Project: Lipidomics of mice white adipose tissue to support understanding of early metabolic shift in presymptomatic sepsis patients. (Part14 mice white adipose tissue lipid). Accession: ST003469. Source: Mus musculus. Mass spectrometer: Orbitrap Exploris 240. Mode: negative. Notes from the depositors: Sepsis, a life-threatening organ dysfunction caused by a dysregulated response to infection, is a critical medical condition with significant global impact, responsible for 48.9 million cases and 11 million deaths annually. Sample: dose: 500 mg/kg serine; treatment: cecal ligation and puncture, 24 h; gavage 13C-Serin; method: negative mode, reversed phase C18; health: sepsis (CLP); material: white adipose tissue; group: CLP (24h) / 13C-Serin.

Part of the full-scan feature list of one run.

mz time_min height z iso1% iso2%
421.226 2.68 1.2e5 - - -
785.093 2.71 1.4e5 1 63 36
465.304 2.73 1.9e5 1 32 -
594.182 2.74 1.9e5 1 31 64
584.153 2.75 4.6e5 1 28 92
588.147 2.75 1.3e5 1 28 -
438.140 2.76 1.4e5 1 28 58
303.939 2.78 1.2e5 - - -
207.837 2.81 4.7e5 1 3 -
670.028 2.82 2.9e5 1 54 64
651.103 2.82 2.4e5 1 41 34
204.974 2.82 1.2e5 - - -
219.845 2.83 7.1e5 - - -
341.049 2.83 2.4e5 1 15 -
680.057 2.83 1.7e5 1 54 35
502.137 2.83 1.4e5 - - -
256.955 2.84 4.6e5 - - -
205.840 2.84 4.6e5 - - -
493.242 2.84 2.0e5 - - -
229.874 2.84 1.7e5 - - -
512.166 2.84 1.0e5 - - -
210.950 2.85 5.6e5 - - -
209.834 2.85 1.6e5 - - -
261.892 2.85 1.5e5 - - -
234.761 2.85 1.5e5 - - -
263.889 2.85 1.1e5 - - -
221.842 2.86 4.8e5 - - -
255.822 2.86 1.6e5 - - -
257.819 2.86 1.6e5 - - -
299.002 2.87 2.0e5 - - -
232.764 2.90 2.0e5 - - -
416.074 2.90 1.8e5 - - -
418.071 2.90 1.5e5 - - -
770.129 2.92 3.1e5 1 42 -
741.011 2.92 2.2e5 1 48 -
780.025 2.92 2.2e5 1 57 57
812.034 2.92 2.0e5 - - -
570.846 2.92 1.7e5 - - -
799.026 2.92 1.5e5 - - -
790.053 2.92 1.3e5 - - -
788.054 2.92 1.1e5 - - -
253.773 2.92 9.8e4 - - -
796.028 2.93 6.2e5 - - -
804.058 2.93 4.6e5 1 56 -
635.150 2.93 3.6e5 - - -
743.052 2.93 3.2e5 - - -
954.282 2.93 2.2e5 1 59 -
778.027 2.93 1.8e5 - - -
935.358 2.93 1.6e5 - - -
768.053 2.93 1.5e5 - - -
761.029 2.93 1.5e5 - - -
772.066 2.93 1.3e5 - - -
203.087 2.94 6.9e5 - - -
224.028 2.94 4.0e5 - - -
709.078 2.94 3.8e5 1 37 26
680.158 2.94 3.6e5 - - -
752.081 2.94 2.9e5 - - -
822.064 2.94 2.9e5 1 62 54
203.074 2.94 2.7e5 - - -
741.135 2.94 2.4e5 1 76 53
225.025 2.94 2.1e5 - - -
767.153 2.94 2.1e5 - - -
813.036 2.94 2.1e5 1 70 -
689.138 2.94 2.0e5 1 60 -
769.052 2.94 1.8e5 - - -
701.046 2.94 1.8e5 - - -
755.037 2.94 1.7e5 - - -
1306.204 2.94 1.7e5 1 119 -
201.071 2.94 1.7e5 - - -
227.494 2.94 1.3e5 - - -
798.082 2.94 1.2e5 - - -
884.034 2.94 1.2e5 - - -
240.059 2.95 5.9e5 - - -
298.047 2.95 4.7e5 - - -
757.025 2.95 4.5e5 1 62 75
241.056 2.95 4.2e5 - - -
699.124 2.95 3.7e5 1 55 36
769.128 2.95 3.3e5 - - -
636.150 2.95 2.6e5 - - -
1270.230 2.95 2.5e5 1 101 -
753.081 2.95 2.5e5 - - -
299.044 2.95 2.4e5 - - -
672.149 2.95 2.2e5 1 53 -
779.028 2.95 2.2e5 - - -
637.149 2.95 1.9e5 - - -
359.083 2.95 1.7e5 - - -
836.077 2.95 1.5e5 - - -
255.770 2.95 1.5e5 - - -
763.033 2.95 1.4e5 - - -
700.050 2.95 1.4e5 - - -
1332.208 2.95 1.3e5 - - -
789.054 2.95 1.3e5 - - -
315.058 2.95 1.2e5 - - -
742.052 2.96 6.0e5 - - -
775.104 2.96 4.0e5 1 62 -
697.128 2.96 3.0e5 1 68 -
699.049 2.96 1.9e5 - - -
751.040 2.96 1.3e5 - - -
716.157 2.96 1.3e5 - - -
285.065 2.96 1.1e5 - - -
769.995 2.97 7.6e5 1 63 -
794.030 2.97 7.0e5 1 64 -
732.023 2.97 4.9e5 1 63 -
793.111 2.97 3.3e5 1 74 -
797.028 2.97 3.2e5 1 60 -
767.053 2.97 2.7e5 - - -
806.058 2.97 2.3e5 - - -
771.066 2.97 1.6e5 - - -
723.146 2.97 1.1e5 - - -
321.904 2.98 1.3e5 - - -
838.075 2.98 1.0e5 - - -
1030.313 2.99 2.0e5 - - -
492.106 3.00 3.7e5 - - -
954.282 3.00 3.4e5 1 73 94
494.103 3.00 2.9e5 - - -
299.002 3.00 1.2e5 - - -
520.139 3.02 4.9e5 1 27 34
518.143 3.02 4.4e5 1 34 -
745.116 3.02 3.5e5 1 70 56
505.172 3.02 1.8e5 - - -
655.068 3.02 1.7e5 - - -
570.235 3.02 1.6e5 - - -
580.262 3.02 1.3e5 - - -
657.067 3.02 1.0e5 - - -
486.159 3.03 4.4e5 1 27 -
331.264 3.03 3.7e5 1 25 -
480.171 3.03 2.6e5 - - -
512.166 3.03 1.7e5 - - -
393.277 3.04 8.1e5 1 20 30
490.199 3.04 2.9e5 - - -
505.051 3.04 1.9e5 1 43 -
587.201 3.04 1.7e5 - - -
759.538 3.04 1.7e5 - - -
560.182 3.04 1.4e5 - - -
437.285 3.04 1.3e5 - - -
400.155 3.04 1.1e5 - - -
577.173 3.04 1.1e5 - - -
288.936 3.05 6.3e5 1 16 -
517.277 3.05 4.7e5 1 26 -
570.210 3.05 4.6e5 1 35 -
500.228 3.05 4.2e5 1 39 -
791.583 3.05 3.1e5 - - -
722.598 3.05 2.8e5 - - -
430.096 3.05 2.8e5 - - -
493.241 3.05 2.8e5 1 32 -
381.232 3.05 2.3e5 - - -
965.742 3.05 2.1e5 - - -
545.272 3.05 2.0e5 - - -
651.123 3.05 1.9e5 - - -
732.428 3.05 1.8e5 - - -
362.875 3.05 1.7e5 - - -
556.252 3.05 1.7e5 - - -
590.291 3.05 1.6e5 - - -
541.257 3.05 1.6e5 - - -
388.874 3.05 1.5e5 - - -
403.306 3.05 1.4e5 - - -
489.281 3.05 1.4e5 - - -
439.195 3.05 1.4e5 - - -
265.850 3.05 1.4e5 - - -
712.458 3.05 1.4e5 - - -
586.819 3.05 1.3e5 - - -
1470.181 3.05 1.2e5 - - -
854.341 3.05 1.2e5 1 71 -
923.328 3.05 1.1e5 - - -
591.294 3.05 1.0e5 - - -
320.849 3.05 1.0e5 - - -
713.375 3.05 1.0e5 - - -
501.859 3.05 9.9e4 - - -
248.960 3.05 9.8e4 - - -
648.155 3.05 9.8e4 - - -
319.889 3.05 9.8e4 - - -
277.184 3.06 8.0e5 1 12 -
239.949 3.06 6.9e5 - - -
221.025 3.06 6.9e5 - - -
291.200 3.06 6.5e5 - - -
309.174 3.06 6.5e5 - - -
293.179 3.06 6.4e5 1 20 -
460.213 3.06 6.1e5 - - -
217.866 3.06 5.8e5 - - -
225.897 3.06 5.8e5 - - -
372.901 3.06 4.8e5 - - -
353.200 3.06 4.6e5 1 17 -
610.390 3.06 4.3e5 1 52 17
305.216 3.06 4.3e5 - - -
887.658 3.06 4.1e5 1 69 20
320.886 3.06 3.9e5 - - -
461.215 3.06 3.8e5 - - -
703.476 3.06 3.7e5 1 30 -
913.710 3.06 3.4e5 1 54 -
337.205 3.06 3.1e5 - - -
205.840 3.06 2.9e5 - - -
522.194 3.06 2.9e5 1 33 -
397.226 3.06 2.8e5 - - -
508.876 3.06 2.7e5 - - -
205.988 3.06 2.4e5 - - -
1123.945 3.06 2.1e5 1 69 -
755.508 3.06 2.1e5 - - -
241.946 3.06 1.9e5 - - -
307.856 3.06 1.9e5 - - -
434.872 3.06 1.9e5 - - -
841.311 3.06 1.9e5 - - -
424.108 3.06 1.8e5 - - -
631.075 3.06 1.8e5 - - -
465.191 3.06 1.8e5 - - -
515.148 3.06 1.8e5 - - -
766.487 3.06 1.7e5 - - -
263.852 3.06 1.6e5 - - -
456.861 3.06 1.6e5 - - -
420.841 3.06 1.6e5 - - -
727.408 3.06 1.6e5 - - -
713.093 3.06 1.6e5 1 36 -
727.511 3.06 1.6e5 - - -
322.887 3.06 1.6e5 - - -
489.828 3.06 1.5e5 - - -
308.907 3.06 1.4e5 - - -
319.231 3.06 1.4e5 - - -
714.370 3.06 1.4e5 1 56 -
390.871 3.06 1.4e5 - - -
592.401 3.06 1.3e5 - - -
425.258 3.06 1.3e5 - - -
563.088 3.06 1.3e5 - - -
632.078 3.06 1.3e5 - - -
401.163 3.06 1.2e5 - - -
344.864 3.06 1.2e5 - - -
306.909 3.06 1.2e5 - - -
1047.911 3.06 1.1e5 1 68 -
352.854 3.06 1.1e5 - - -
403.163 3.06 1.1e5 - - -
254.956 3.06 1.1e5 - - -
424.911 3.06 1.0e5 - - -
433.871 3.06 1.0e5 - - -
739.232 3.06 1.0e5 - - -
565.148 3.06 9.9e4 - - -
215.868 3.07 8.2e5 - - -
229.921 3.07 7.2e5 - - -
389.212 3.07 5.3e5 1 31 -
231.918 3.07 4.9e5 - - -
221.842 3.07 4.8e5 - - -
636.338 3.07 4.8e5 1 45 65
414.079 3.07 3.9e5 1 17 -
837.676 3.07 3.9e5 1 68 -
450.184 3.07 3.8e5 1 36 41
866.629 3.07 3.8e5 1 64 -
576.119 3.07 3.6e5 1 24 -
343.994 3.07 3.5e5 - - -
223.886 3.07 3.4e5 - - -
384.161 3.07 3.2e5 - - -
514.147 3.07 2.4e5 - - -
671.450 3.07 2.3e5 - - -
365.884 3.07 2.3e5 - - -
747.225 3.07 2.3e5 1 54 72
431.259 3.07 2.1e5 - - -
745.227 3.07 2.0e5 1 55 -
599.447 3.07 1.9e5 1 51 -
670.450 3.07 1.8e5 - - -
444.149 3.07 1.7e5 - - -
299.919 3.07 1.6e5 - - -
856.602 3.07 1.5e5 - - -
743.230 3.07 1.4e5 - - -
576.863 3.07 1.4e5 - - -
381.105 3.07 1.4e5 - - -
371.901 3.07 1.3e5 - - -
433.219 3.07 1.3e5 - - -
209.834 3.07 1.3e5 - - -
444.166 3.07 1.2e5 - - -
398.108 3.07 1.2e5 - - -
641.495 3.07 1.2e5 - - -
310.858 3.07 1.1e5 - - -
786.354 3.07 1.1e5 - - -
660.419 3.07 1.1e5 - - -
391.134 3.07 1.1e5 - - -
719.111 3.07 9.9e4 - - -
1076.865 3.07 9.8e4 - - -
729.067 3.07 9.8e4 - - -
374.132 3.08 8.0e5 1 26 35
219.845 3.08 7.3e5 - - -
646.366 3.08 5.1e5 1 39 37
712.372 3.08 2.5e5 - - -
257.819 3.08 2.2e5 - - -
255.822 3.08 1.9e5 - - -
227.894 3.08 1.7e5 - - -
486.115 3.08 1.7e5 - - -
781.081 3.08 1.5e5 - - -
531.139 3.08 1.3e5 - - -
881.685 3.08 1.2e5 - - -
223.840 3.08 1.1e5 - - -
242.898 3.08 1.1e5 - - -
391.097 3.08 1.1e5 - - -
722.400 3.08 1.0e5 - - -
229.874 3.09 1.7e5 - - -
385.163 3.10 1.1e5 - - -
745.119 3.14 4.2e5 - - -
746.119 3.14 3.3e5 - - -
747.117 3.14 2.7e5 1 43 -
655.068 3.14 2.6e5 1 62 -
857.462 3.14 2.2e5 - - -
239.903 3.14 1.6e5 - - -
808.572 3.15 6.8e5 - - -
859.458 3.15 1.9e5 - - -
717.104 3.15 1.7e5 - - -
417.112 3.15 1.7e5 - - -
378.858 3.15 1.6e5 - - -
419.110 3.15 1.3e5 - - -
305.917 3.15 1.3e5 - - -
772.454 3.16 7.7e5 1 69 -
632.181 3.16 4.6e5 1 32 -
609.151 3.16 4.4e5 - - -
457.226 3.16 4.2e5 1 26 -
806.462 3.16 1.8e5 1 55 -
411.206 3.16 1.8e5 - - -
638.198 3.16 1.6e5 - - -
226.966 3.16 1.3e5 - - -
768.155 3.16 1.2e5 - - -
290.934 3.16 1.0e5 - - -
445.275 3.17 6.3e5 1 24 -
570.211 3.17 6.0e5 1 33 -
337.205 3.17 5.7e5 1 22 -
440.888 3.17 5.5e5 - - -
729.454 3.17 4.3e5 1 33 -
523.252 3.17 4.2e5 1 39 -
203.074 3.17 4.2e5 - - -
319.231 3.17 3.6e5 - - -
248.900 3.17 3.5e5 - - -
508.281 3.17 3.3e5 - - -
759.540 3.17 3.1e5 - - -
868.431 3.17 2.9e5 1 42 -
201.071 3.17 2.7e5 - - -
859.572 3.17 2.2e5 - - -
425.257 3.17 2.2e5 - - -
500.228 3.17 2.1e5 - - -
625.125 3.17 1.9e5 - - -
390.870 3.17 1.9e5 - - -
767.438 3.17 1.8e5 - - -
353.214 3.17 1.8e5 - - -
490.199 3.17 1.8e5 - - -
693.113 3.17 1.7e5 - - -
1080.905 3.17 1.6e5 - - -
706.185 3.17 1.6e5 - - -
764.436 3.17 1.6e5 - - -
853.554 3.17 1.5e5 - - -
227.492 3.17 1.5e5 - - -
446.905 3.17 1.5e5 - - -
362.875 3.17 1.4e5 - - -
514.893 3.17 1.4e5 - - -
586.185 3.17 1.2e5 - - -
271.228 3.17 1.2e5 - - -
204.957 3.17 1.2e5 - - -
665.429 3.17 1.0e5 - - -
437.221 3.17 9.9e4 - - -
790.586 3.18 8.1e5 - - -
353.200 3.18 8.0e5 1 19 -
837.489 3.18 6.8e5 1 58 83
457.298 3.18 6.2e5 1 20 -
397.226 3.18 5.4e5 - - -
377.273 3.18 5.4e5 - - -
739.565 3.18 5.2e5 1 33 -
1469.180 3.18 4.9e5 - - -
381.232 3.18 4.7e5 - - -
310.931 3.18 4.5e5 - - -
343.994 3.18 4.1e5 - - -
441.252 3.18 3.9e5 - - -
700.169 3.18 3.7e5 1 34 -
378.918 3.18 3.7e5 - - -
427.178 3.18 3.7e5 - - -
936.419 3.18 3.1e5 1 51 -
468.183 3.18 3.1e5 - - -
485.279 3.18 2.9e5 - - -
663.426 3.18 2.6e5 - - -
799.257 3.18 2.3e5 - - -
522.195 3.18 2.2e5 - - -
845.403 3.18 2.1e5 - - -
541.257 3.18 2.1e5 - - -
913.389 3.18 2.1e5 1 44 -
491.359 3.18 2.0e5 - - -
321.210 3.18 2.0e5 - - -
648.153 3.18 1.9e5 - - -
729.492 3.18 1.8e5 - - -
777.415 3.18 1.8e5 - - -
469.284 3.18 1.7e5 - - -
316.887 3.18 1.7e5 - - -
394.891 3.18 1.5e5 - - -
759.502 3.18 1.5e5 - - -
456.301 3.18 1.5e5 - - -
388.874 3.18 1.4e5 - - -
356.923 3.18 1.3e5 - - -
337.185 3.18 1.3e5 - - -
514.832 3.18 1.3e5 - - -
593.173 3.18 1.2e5 - - -
233.930 3.18 1.1e5 - - -
487.322 3.18 1.1e5 - - -
738.473 3.19 8.1e5 1 47 -
709.521 3.19 7.6e5 1 43 -
443.223 3.19 6.4e5 1 26 -
677.139 3.19 4.5e5 1 22 -
541.166 3.19 3.6e5 1 28 -
429.179 3.19 3.1e5 - - -
299.919 3.19 2.2e5 - - -
310.870 3.19 2.1e5 - - -
693.549 3.19 1.9e5 - - -
1004.404 3.19 1.8e5 - - -
